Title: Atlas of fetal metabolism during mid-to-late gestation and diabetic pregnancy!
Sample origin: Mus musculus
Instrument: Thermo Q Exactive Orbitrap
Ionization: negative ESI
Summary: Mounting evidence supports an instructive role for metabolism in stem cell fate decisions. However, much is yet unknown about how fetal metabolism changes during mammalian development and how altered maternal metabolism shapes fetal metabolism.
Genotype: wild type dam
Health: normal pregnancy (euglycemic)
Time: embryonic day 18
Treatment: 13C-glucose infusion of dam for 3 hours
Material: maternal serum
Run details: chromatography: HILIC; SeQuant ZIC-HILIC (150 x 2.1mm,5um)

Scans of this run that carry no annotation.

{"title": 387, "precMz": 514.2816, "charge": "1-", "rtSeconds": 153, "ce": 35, "Mz": [369.9894, 514.2814], "intensity": [1, 100]}

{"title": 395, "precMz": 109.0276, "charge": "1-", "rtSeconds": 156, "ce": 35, "Mz": [52.6391, 62.0634, 75.9503, 78.2954, 89.5346, 93.3438], "intensity": [82, 94, 97, 94, 100, 86]}

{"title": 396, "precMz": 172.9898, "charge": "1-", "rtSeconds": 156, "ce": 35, "Mz": [79.9557, 93.0329, 172.9897], "intensity": [15, 100, 65]}

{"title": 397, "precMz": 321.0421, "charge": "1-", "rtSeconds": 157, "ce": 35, "Mz": [78.9573, 79.9559, 80.9636, 96.9678, 102.0252, 120.0515, 121.0279, 122.0313, 132.0191, 242.0886, 279.2326], "intensity": [32, 48, 72, 45, 29, 22, 62, 56, 25, 100, 38]}

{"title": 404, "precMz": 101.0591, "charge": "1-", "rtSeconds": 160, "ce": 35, "Mz": [56.9943, 60.9916, 101.0591], "intensity": [23, 13, 100]}

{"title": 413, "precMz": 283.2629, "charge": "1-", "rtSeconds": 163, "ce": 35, "Mz": [135.0433, 283.2628], "intensity": [1, 100]}

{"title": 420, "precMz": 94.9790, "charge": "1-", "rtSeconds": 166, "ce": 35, "Mz": [76.9684, 94.9789], "intensity": [100, 74]}

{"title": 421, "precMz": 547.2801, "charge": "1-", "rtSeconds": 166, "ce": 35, "Mz": [53.9213, 485.2800], "intensity": [5, 100]}

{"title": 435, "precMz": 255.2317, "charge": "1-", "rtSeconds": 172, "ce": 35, "Mz": [255.1362, 255.1870, 255.2317, 255.3409], "intensity": [1, 1, 100, 1]}

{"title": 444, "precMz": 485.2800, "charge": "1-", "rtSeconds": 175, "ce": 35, "Mz": [53.9185, 53.9214, 469.2494, 485.2801], "intensity": [1, 5, 1, 100]}

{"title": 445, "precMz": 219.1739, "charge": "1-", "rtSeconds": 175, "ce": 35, "Mz": [91.0207, 151.0148, 219.1741], "intensity": [1, 1, 100]}

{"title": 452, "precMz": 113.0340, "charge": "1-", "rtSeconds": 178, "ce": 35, "Mz": [68.9942, 69.0329, 113.0340], "intensity": [100, 8, 10]}
